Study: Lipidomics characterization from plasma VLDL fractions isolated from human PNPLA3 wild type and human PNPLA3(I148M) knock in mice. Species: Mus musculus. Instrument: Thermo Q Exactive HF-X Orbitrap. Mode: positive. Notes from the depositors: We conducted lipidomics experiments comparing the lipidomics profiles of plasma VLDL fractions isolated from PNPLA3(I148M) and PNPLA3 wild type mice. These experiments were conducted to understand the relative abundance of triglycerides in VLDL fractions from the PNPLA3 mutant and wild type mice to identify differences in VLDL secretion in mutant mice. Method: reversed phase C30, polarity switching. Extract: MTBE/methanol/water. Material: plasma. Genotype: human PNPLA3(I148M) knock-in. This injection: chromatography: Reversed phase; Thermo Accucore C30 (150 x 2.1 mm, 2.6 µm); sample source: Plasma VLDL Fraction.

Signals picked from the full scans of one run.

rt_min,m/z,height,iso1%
1.22,237.1481,1.6e5,-
1.22,221.1749,1.5e5,-
1.22,265.2012,1.5e5,-
1.22,256.1542,1.4e5,-
1.22,341.1936,1.4e5,-
1.22,335.1830,1.4e5,-
1.22,309.2037,1.4e5,-
1.22,378.2123,1.3e5,-
1.23,223.1693,3.1e5,-
1.23,244.2270,2.4e5,-
1.23,293.1723,2.2e5,-
1.23,256.1908,2.2e5,-
1.23,266.1728,2.0e5,-
1.23,206.1540,1.7e5,-
1.23,316.2117,1.3e5,-
1.23,353.1936,1.3e5,-
1.25,293.1088,2.3e5,-
1.25,343.2092,2.0e5,-
1.25,286.2376,2.0e5,-
1.25,251.1637,1.7e5,-
1.25,267.1949,1.6e5,-
1.25,325.1987,1.5e5,-
1.25,260.1492,1.4e5,-
1.25,270.2064,1.3e5,-
1.25,368.2644,1.3e5,-
1.25,271.2267,1.3e5,-
1.26,241.1797,2.6e5,-
1.26,255.1954,2.6e5,-
1.26,258.2064,2.5e5,-
1.26,359.9541,2.5e5,-
1.26,277.1773,2.2e5,-
1.26,265.1786,1.8e5,-
1.26,307.1881,1.8e5,-
1.26,292.1754,1.7e5,-
1.26,235.1905,1.5e5,-
1.26,300.2166,1.5e5,-
1.26,326.1958,1.5e5,-
1.26,330.2274,1.3e5,-
1.26,323.1821,1.3e5,-
1.26,254.1750,1.3e5,-
1.26,205.0862,1.3e5,-
1.28,357.9561,4.7e5,-
1.28,253.1791,1.5e5,-
1.28,292.1903,1.4e5,-
1.31,237.1849,2.4e5,-
1.31,338.1958,2.3e5,-
1.31,209.0810,1.3e5,-
1.32,340.2117,4.1e5,20
1.32,312.1801,3.5e5,-
1.32,310.1646,2.9e5,-
1.32,393.2860,2.3e5,-
1.32,310.2356,1.6e5,-
1.32,283.1671,1.5e5,-
1.32,376.2593,1.5e5,-
1.34,294.2276,3.5e5,-
1.34,230.1905,2.4e5,-
1.34,293.1380,2.0e5,-
1.34,242.2115,1.7e5,-
1.35,338.2537,3.4e5,-
1.35,277.2010,1.5e5,-
1.37,285.2052,2.2e5,-
1.38,266.2325,4.3e5,-
1.38,316.1247,1.7e5,-
1.40,271.1879,4.9e5,-
1.40,302.2328,1.5e5,-
1.43,271.1693,1.9e5,-
1.44,353.0785,1.4e5,-
1.46,260.2011,2.3e5,-
1.49,272.2584,6.4e5,18
1.49,263.2006,2.2e5,-
1.49,313.3213,1.8e5,-
1.49,291.1930,1.7e5,-
1.49,303.1937,1.5e5,-
1.49,251.2008,1.4e5,-
1.50,298.2376,1.8e5,-
1.52,242.2842,2.6e5,-
1.52,269.2110,2.5e5,-
1.53,258.1855,1.4e5,-
1.58,230.2479,4.4e5,17
1.58,328.1516,2.1e5,24
1.59,274.2164,1.5e5,-
1.59,212.1282,1.3e5,-
1.61,304.2998,4.2e5,21
1.61,337.2348,1.8e5,-
1.62,268.1907,6.0e5,13
1.65,289.2373,2.7e5,-
1.65,340.1391,1.9e5,-
1.73,321.2418,1.8e5,-
1.79,431.2178,3.7e5,24
1.79,381.1100,2.4e5,30
1.80,417.4052,2.2e5,-
1.83,310.1795,1.3e5,-
1.85,211.1099,2.0e5,-
1.85,331.2250,1.6e5,-
1.85,273.2213,1.5e5,-
1.86,312.2298,4.0e5,22
1.86,309.2423,3.2e5,20
1.86,326.2690,3.2e5,22
1.86,355.2355,2.4e5,-
1.86,289.1539,1.3e5,-
1.88,354.3003,1.9e5,-
1.89,313.1434,2.4e5,-
1.89,311.2094,2.1e5,-
1.95,455.4210,6.6e5,28
1.97,399.2508,5.0e5,24
1.97,288.2533,4.4e5,17
1.97,378.3212,4.3e5,26
1.97,302.3053,2.3e5,-
1.97,316.3211,1.5e5,-
1.98,443.4210,1.3e5,-
1.99,342.1677,1.7e5,-
1.99,620.4376,1.5e5,-
2.01,324.2169,3.9e5,-
2.01,209.0811,1.8e5,-
2.01,265.1434,1.6e5,-
2.01,205.0862,1.4e5,-
2.05,475.4473,4.1e5,35
2.05,576.4113,2.1e5,35
2.10,273.1849,1.9e5,-
2.10,532.3850,1.7e5,-
2.11,488.3585,1.7e5,-
2.11,444.3320,1.5e5,-
2.13,528.4112,1.6e5,-
2.16,484.3847,2.7e5,-
2.16,388.3980,2.3e5,-
2.16,396.3324,1.9e5,-
2.16,290.0746,1.3e5,-
2.17,501.4628,3.2e5,37
2.17,440.3585,2.6e5,22
2.19,258.2792,1.9e5,-
2.23,302.2478,2.4e5,25
2.23,332.3310,2.2e5,26
2.26,494.3245,1.6e5,32
2.26,343.3683,1.3e5,-
2.28,568.3403,3.9e5,34
2.32,325.3575,1.3e5,-
2.34,403.2328,3.7e5,23
2.34,425.2146,3.7e5,26
2.41,544.3403,5.9e5,28
2.44,329.2106,1.6e5,30
2.46,369.3839,1.6e5,-
2.52,445.4365,3.4e5,28
2.53,429.4051,1.5e5,-
2.55,482.3245,2.3e5,26
2.58,283.2632,1.4e5,-
2.63,502.3740,1.6e5,-
2.65,458.3477,2.5e5,30
2.65,310.2739,1.5e5,-
2.66,293.2473,5.0e5,20
2.66,414.3214,2.5e5,33
2.68,315.2294,3.2e5,22
2.68,275.2369,1.7e5,-
2.68,369.2611,1.3e5,-
2.71,316.2635,2.7e5,26
2.74,266.2842,1.6e5,-
2.75,228.2323,3.3e5,15
2.83,284.3310,3.0e5,18
2.93,503.4785,3.0e5,38
2.97,355.9342,6.6e5,-
2.97,286.3103,3.9e5,19
3.13,415.4258,5.3e5,28
3.13,242.2842,2.2e5,-
3.17,312.3259,3.0e5,21
3.17,518.3220,1.7e5,28
3.25,311.2555,1.6e5,-
3.35,469.3138,3.6e5,34
3.37,268.2998,5.0e5,23
3.37,380.9470,1.3e5,-
3.38,676.5001,2.2e5,-
3.43,632.4738,4.5e5,35
3.44,297.2402,1.8e5,-
3.49,486.3465,1.8e5,-
3.53,415.4260,6.1e5,25
3.56,420.3323,2.2e5,28
3.56,425.2874,2.0e5,28
3.64,439.3417,3.4e5,31
3.64,461.3239,1.6e5,31
3.65,352.2846,1.4e5,-
3.67,637.3057,2.6e5,36
3.68,417.2976,5.2e5,24
3.70,395.3155,1.7e5,-
3.70,339.2526,1.5e5,-
3.82,482.3613,2.5e5,36
3.82,636.4242,2.3e5,40
3.95,510.3560,1.6e5,-
4.01,261.1307,3.4e5,-
4.01,305.1571,1.9e5,-
4.03,508.3767,1.7e5,30
4.19,300.2896,1.7e5,-
4.21,312.3623,5.1e5,23
4.21,407.2555,1.5e5,-
4.21,299.2580,1.4e5,-
4.21,447.2483,1.3e5,-
4.28,368.4250,1.6e5,-
4.33,554.1763,3.1e5,41
4.33,371.1013,1.8e5,-
4.43,314.3416,2.8e5,21
4.49,524.3715,5.3e5,34
4.70,650.4396,3.6e5,41
4.74,270.3155,1.9e5,-
4.95,242.0349,3.7e5,-
4.95,201.0084,1.4e5,-
5.01,325.2712,3.0e5,22
5.01,550.3875,1.2e5,-
5.20,383.4441,4.3e5,-
5.47,256.0868,1.6e5,-
5.57,431.3845,2.9e5,32
5.57,209.1537,2.9e5,-
5.59,430.3641,2.5e5,39
5.84,608.4738,1.4e5,47
5.95,564.4477,1.6e5,-
6.00,520.4212,1.7e5,-
6.03,538.3874,1.6e5,-
6.09,628.1953,3.7e5,61
6.11,339.2869,4.8e5,23
6.11,476.3948,1.5e5,-
6.11,317.3049,1.3e5,-
6.30,328.3210,2.0e5,-
6.51,223.0700,6.2e5,-
6.51,225.0655,2.4e5,-
6.52,474.3906,3.4e5,33
6.54,717.6131,1.9e5,-
6.54,407.3340,1.5e5,-
6.57,328.2846,1.3e5,-
6.61,384.3472,2.8e5,31
6.61,453.3982,2.0e5,-
6.63,366.1395,2.3e5,-
6.63,398.3629,1.3e5,-
6.64,689.5249,1.6e5,-
6.66,760.6661,2.9e5,-
6.66,703.5408,2.7e5,30
6.66,759.6731,2.4e5,-
6.66,277.0694,1.9e5,-
6.66,517.2567,1.4e5,-
6.67,406.3292,4.2e5,-
6.69,791.5928,1.3e5,-
6.70,678.4711,2.9e5,-
6.72,747.5664,1.8e5,-
6.72,834.6155,1.6e5,-
6.72,408.3324,1.3e5,-
6.74,571.4616,4.6e5,-
6.74,645.4984,1.8e5,-
6.74,369.2977,1.4e5,-
6.76,452.3948,6.5e5,-
6.76,672.5260,4.6e5,-
6.76,688.5211,3.5e5,-
6.77,600.4686,5.6e5,35
6.77,746.5629,4.0e5,-
6.77,395.3561,2.4e5,-
6.79,556.4424,6.4e5,-
6.79,644.4949,4.6e5,-
6.79,615.4878,3.9e5,28
6.79,776.5734,1.8e5,-
6.80,436.3418,2.6e5,32
6.80,339.3734,1.3e5,-
6.82,479.3485,2.0e5,37
6.82,803.5438,1.3e5,-
6.83,454.2927,4.0e5,24
6.83,429.2402,1.7e5,-
6.85,716.5521,3.4e5,-
6.85,557.4457,2.0e5,-
6.86,354.3367,2.2e5,-
6.89,582.4945,1.5e5,-
6.92,336.3258,2.4e5,-
6.92,497.4244,2.3e5,-
6.94,371.3156,6.5e5,26
6.94,388.3421,3.5e5,-
6.95,804.6050,1.3e5,-
7.00,552.4028,2.9e5,32
7.00,538.4679,1.4e5,-
7.03,659.5139,3.3e5,-
7.03,790.5895,2.6e5,-
7.06,628.4999,5.9e5,38
7.06,469.3932,2.1e5,-
7.07,725.6880,2.7e5,-
7.07,585.4771,2.4e5,-
7.07,369.3498,1.3e5,-
7.09,364.3421,2.7e5,-
7.10,760.5790,2.2e5,55
7.16,716.6305,1.7e5,-
7.19,786.6856,1.3e5,-
7.21,450.4155,2.1e5,-
7.22,684.6125,1.9e5,-
7.22,673.5296,1.7e5,-
7.22,875.7569,1.5e5,-
7.25,433.3892,1.3e5,-
7.26,683.6092,4.2e5,-
7.26,747.6832,3.1e5,-
7.26,717.5560,1.4e5,-
7.28,739.5738,4.2e5,43
7.29,665.5973,2.9e5,-
7.29,290.2838,2.5e5,-
7.29,791.6894,2.0e5,-
7.31,760.6972,1.3e5,-
7.32,746.6767,5.6e5,-
7.32,719.6500,4.2e5,-
7.32,353.3024,1.6e5,-
7.34,679.6355,3.2e5,-
7.34,541.4509,2.7e5,-
7.34,666.6019,1.8e5,-
7.38,702.2141,5.3e5,65
7.38,769.7148,1.8e5,-
7.38,684.6603,1.3e5,-
7.44,266.1728,1.6e5,-
7.51,229.1993,2.5e5,-
7.53,761.6932,1.9e5,43
7.53,420.3683,1.6e5,-
7.54,790.6869,6.1e5,-
7.54,436.3582,5.3e5,-
7.54,409.3717,1.3e5,-
7.57,478.4106,1.3e5,-
7.60,680.6387,1.6e5,-
7.65,312.3260,4.6e5,29
7.66,508.4575,2.2e5,-
7.69,470.4209,3.0e5,34
7.69,492.4030,2.1e5,39
7.71,270.2428,2.0e5,-
7.76,688.4984,1.3e5,-
7.85,339.3452,4.1e5,-
7.90,250.1778,5.4e5,-
8.01,566.4996,1.4e5,-
8.07,419.3155,1.8e5,-
8.12,423.3452,2.6e5,-
8.25,312.3260,2.0e5,-
8.30,441.2979,1.8e5,-
8.32,729.6510,5.6e5,-
8.32,277.0693,2.1e5,-
8.35,731.6617,2.0e5,52
8.35,461.3365,1.4e5,-
8.37,223.0700,5.7e5,-
8.37,751.6335,3.7e5,62
8.37,225.0655,2.7e5,-
8.37,726.6114,1.7e5,-
8.37,443.1832,1.7e5,-
8.37,709.6823,1.7e5,-
8.38,517.2567,1.7e5,-
8.40,730.6543,2.8e5,-
8.44,304.2998,1.3e5,-
8.56,360.3236,5.3e5,-
8.58,776.2332,4.1e5,76
8.63,361.3272,1.3e5,-
8.72,356.9094,1.3e5,-
8.72,220.9347,1.3e5,-
8.80,498.2888,1.8e5,-
8.81,755.5613,3.9e5,51
8.81,480.2783,2.3e5,32
8.84,580.4343,1.6e5,-
8.93,404.3315,1.3e5,-
9.33,288.9219,2.4e5,-
9.45,318.3155,1.5e5,-
9.48,512.5043,1.5e5,-
9.59,626.2162,1.4e5,-
9.62,447.3452,1.8e5,-
9.64,466.5350,5.5e5,37
9.82,850.2521,3.0e5,77
9.89,280.0968,1.4e5,-
9.93,425.3663,1.6e5,-
10.23,675.6238,1.8e5,-
10.27,745.6575,4.3e5,50
10.30,659.6041,5.5e5,40
10.30,255.1063,4.1e5,-
10.30,675.5447,3.0e5,44
10.30,639.5830,1.9e5,-
10.32,674.6204,3.9e5,-
10.35,322.2527,2.3e5,-
10.36,637.6249,5.9e5,48
10.36,331.1125,2.1e5,-
10.36,256.0870,1.3e5,-
10.41,778.5393,1.8e5,52
10.44,681.5827,1.9e5,-
10.45,780.5547,5.8e5,50
10.47,801.5992,2.8e5,50
10.52,323.2190,1.3e5,-
10.57,531.4084,2.1e5,-
10.60,854.5705,5.1e5,54
10.60,332.3311,2.2e5,-
10.67,807.5590,1.4e5,-
10.70,706.5944,1.8e5,-
10.76,683.6093,6.3e5,-
10.77,754.5390,2.2e5,50
10.77,663.6406,1.6e5,-
10.80,874.5582,1.9e5,56
10.85,493.4732,6.4e5,-
10.85,405.1256,1.6e5,-
10.86,705.5911,3.4e5,-
10.86,684.6127,3.2e5,-
10.86,429.3729,1.5e5,-
10.86,204.1595,1.3e5,-
10.92,801.5990,2.9e5,-
10.92,536.1660,1.5e5,-
10.95,608.4655,2.3e5,36
10.97,802.6017,1.8e5,-
11.01,774.5648,1.5e5,-
11.03,730.5389,6.1e5,49
11.04,700.2353,1.3e5,-
11.05,924.2716,2.1e5,-
11.07,925.2719,2.3e5,84
11.08,277.1407,1.7e5,-
11.10,210.1796,1.6e5,-
11.10,309.2034,1.4e5,-
